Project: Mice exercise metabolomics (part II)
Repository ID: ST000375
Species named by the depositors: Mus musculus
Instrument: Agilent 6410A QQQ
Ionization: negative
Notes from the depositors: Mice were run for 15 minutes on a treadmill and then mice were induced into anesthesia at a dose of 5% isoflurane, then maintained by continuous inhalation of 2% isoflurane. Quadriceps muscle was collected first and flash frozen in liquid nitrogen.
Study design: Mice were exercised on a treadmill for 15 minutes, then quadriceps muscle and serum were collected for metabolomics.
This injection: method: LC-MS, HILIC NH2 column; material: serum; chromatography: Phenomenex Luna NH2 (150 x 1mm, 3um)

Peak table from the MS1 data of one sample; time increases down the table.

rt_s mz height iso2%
1035 470.259 8.9e2 -
1035 272.893 7.9e2 -
1036 174.963 1.9e3 -
1036 173.966 1.6e3 -
1036 299.828 1.6e3 -
1036 449.298 1.1e3 -
1036 444.250 8.8e2 -
1037 134.900 1.7e3 -
1038 221.847 1.5e3 -
1038 248.049 1.1e3 -
1038 212.934 1.0e3 -
1038 290.910 1.0e3 -
1038 263.056 1.0e3 -
1039 370.875 9.1e2 -
1040 503.280 2.1e3 -
1040 335.908 1.1e3 -
1040 407.285 8.1e2 -
1041 176.049 1.5e3 -
1041 272.887 8.8e2 -
1041 177.046 7.8e2 -
1042 333.804 7.6e2 -
1043 194.909 1.9e3 -
1043 259.923 8.8e2 -
1043 115.081 8.2e2 -
1043 346.883 7.8e2 -
1047 173.961 2.0e3 -
1047 211.936 1.5e3 -
1047 311.910 1.5e3 -
1047 270.940 1.1e3 -
1047 276.937 9.2e2 -
1047 345.097 8.1e2 -
1048 270.944 1.1e3 -
1049 250.986 1.2e3 -
1049 314.911 1.2e3 -
1049 248.049 1.0e3 -
1049 442.871 9.2e2 -
1049 352.863 9.1e2 -
1049 504.286 9.0e2 -
1050 174.960 2.1e3 -
1050 434.300 9.5e2 -
1050 515.292 8.0e2 -
1051 339.037 1.1e3 -
1051 172.837 9.2e2 -
1051 159.849 8.0e2 -
1052 274.886 1.2e3 -
1052 268.907 1.2e3 -
1052 212.934 1.0e3 -
1052 338.904 8.5e2 -
1053 330.926 2.1e3 -
1053 259.819 9.9e2 -
1053 327.018 9.5e2 -
1054 196.907 1.8e3 -
1055 195.909 1.4e3 -
1055 477.269 1.2e3 -
1055 350.865 7.6e2 -
1055 129.094 7.6e2 -
1056 174.957 1.7e3 -
1056 116.932 1.4e3 -
1056 176.900 1.3e3 -
1056 461.273 1.3e3 -
1056 880.023 1.1e3 -
1056 515.286 7.9e2 -
1056 504.279 7.5e2 -
1057 449.291 1.1e3 -
1057 256.241 1.0e3 -
1057 352.858 7.8e2 -
1059 274.054 8.5e2 -
1060 219.850 2.1e3 -
1060 261.063 1.8e3 -
1060 157.126 1.8e3 -
1060 257.929 1.3e3 -
1060 250.984 1.1e3 -
1060 115.082 8.6e2 -
1061 270.937 1.1e3 -
1061 177.040 7.9e2 -
1061 263.061 7.8e2 -
1061 156.947 7.8e2 -
1062 161.846 9.5e2 -
1063 155.949 1.2e3 -
1063 115.078 9.4e2 -
1063 517.274 9.0e2 -
1063 513.297 7.5e2 -
1065 214.921 1.5e3 -
1065 221.850 1.2e3 -
1065 171.145 8.7e2 -
1065 293.897 8.7e2 -
1065 256.245 8.6e2 -
1066 199.807 1.4e3 -
1066 337.900 1.0e3 -
1066 195.036 9.1e2 -
1067 143.115 9.0e2 -
1068 314.907 1.5e3 -
1069 366.891 2.3e3 -
1069 283.272 2.0e3 -
1069 196.911 1.5e3 -
1070 311.916 1.2e3 -
1070 259.926 1.1e3 -
1070 463.269 8.9e2 -
1070 274.059 8.4e2 -
1070 504.285 7.6e2 -
1071 345.094 9.6e2 -
1072 335.904 9.9e2 -
1072 294.891 7.4e2 -
1073 211.941 1.3e3 -
1073 332.923 9.9e2 -
1073 370.877 9.8e2 -
1074 132.871 9.8e2 -
1074 515.281 9.6e2 -
1074 177.038 7.7e2 -
1075 290.914 1.3e3 -
1075 270.942 1.3e3 -
1075 250.989 1.2e3 -
1075 470.259 7.5e2 -
1076 176.048 1.6e3 -
1076 327.025 1.0e3 -
1076 212.937 8.8e2 -
1076 253.016 7.8e2 -
1078 370.872 1.1e3 -
1078 339.038 1.1e3 -
1078 159.849 7.8e2 -
1079 261.059 1.5e3 -
1079 1040.037 1.1e3 -
1079 174.064 8.8e2 -
1080 257.929 1.5e3 -
1080 115.081 1.0e3 -
1080 193.062 9.7e2 -
1080 333.806 8.3e2 -
1080 490.292 7.8e2 -
1081 160.847 2.0e3 -
1081 256.243 9.1e2 -
1081 515.287 8.8e2 -
1081 170.838 7.6e2 -
1081 440.875 7.5e2 -
1082 299.823 1.8e3 -
1082 293.894 9.3e2 -
1082 352.857 9.0e2 -
1082 331.922 8.7e2 -
1082 136.893 7.4e2 -
1083 283.270 2.1e3 -
1083 261.064 1.4e3 -
1083 212.933 9.5e2 -
1083 209.072 9.2e2 -
1084 285.107 1.2e3 -
1084 505.280 9.7e2 -
1084 333.803 7.5e2 -
1085 268.905 1.2e3 -
1085 335.904 1.0e3 -
1086 503.280 2.2e3 -
1086 313.911 1.1e3 -
1086 155.950 9.0e2 -
1087 160.845 2.0e3 -
1087 214.918 1.9e3 -
1087 283.265 1.8e3 -
1087 209.068 8.8e2 -
1089 274.056 1.1e3 -
1089 338.901 8.6e2 -
1089 121.034 7.5e2 -
1089 164.843 7.5e2 -
1090 311.911 1.5e3 -
1090 196.910 1.4e3 -
1090 274.885 9.6e2 -
1090 519.278 7.5e2 -
1091 194.910 2.0e3 -
1091 489.282 1.8e3 -
1091 365.893 1.1e3 -
1091 447.273 7.6e2 -
1092 199.809 1.4e3 -
1092 274.055 1.0e3 -
1092 256.238 7.9e2 -
1092 423.278 7.8e2 -
1093 396.869 1.6e3 -
1093 261.060 1.6e3 -
1093 352.862 8.7e2 -
1094 444.243 1.1e3 -
1094 294.891 9.0e2 -
1094 174.062 7.6e2 -
1095 211.937 1.2e3 -
1095 137.035 7.4e2 -
1096 325.025 2.1e3 -
1096 176.052 1.5e3 -
1096 250.987 1.2e3 -
1096 313.914 1.1e3 -
1097 261.064 1.7e3 -
1097 268.907 1.6e3 -
1097 339.039 1.0e3 -
1097 335.801 8.1e2 -
1097 134.869 8.1e2 -
1097 259.825 7.4e2 -
1098 311.909 1.3e3 -
1098 260.919 8.1e2 -
1098 156.948 7.8e2 -
1099 171.143 1.3e3 -
1099 327.021 8.3e2 -
1099 513.302 8.0e2 -
1099 189.047 7.8e2 -
1100 199.808 1.4e3 -
1100 444.249 8.8e2 -
1100 519.282 7.6e2 -
1101 194.910 1.8e3 -
1101 261.060 1.8e3 -
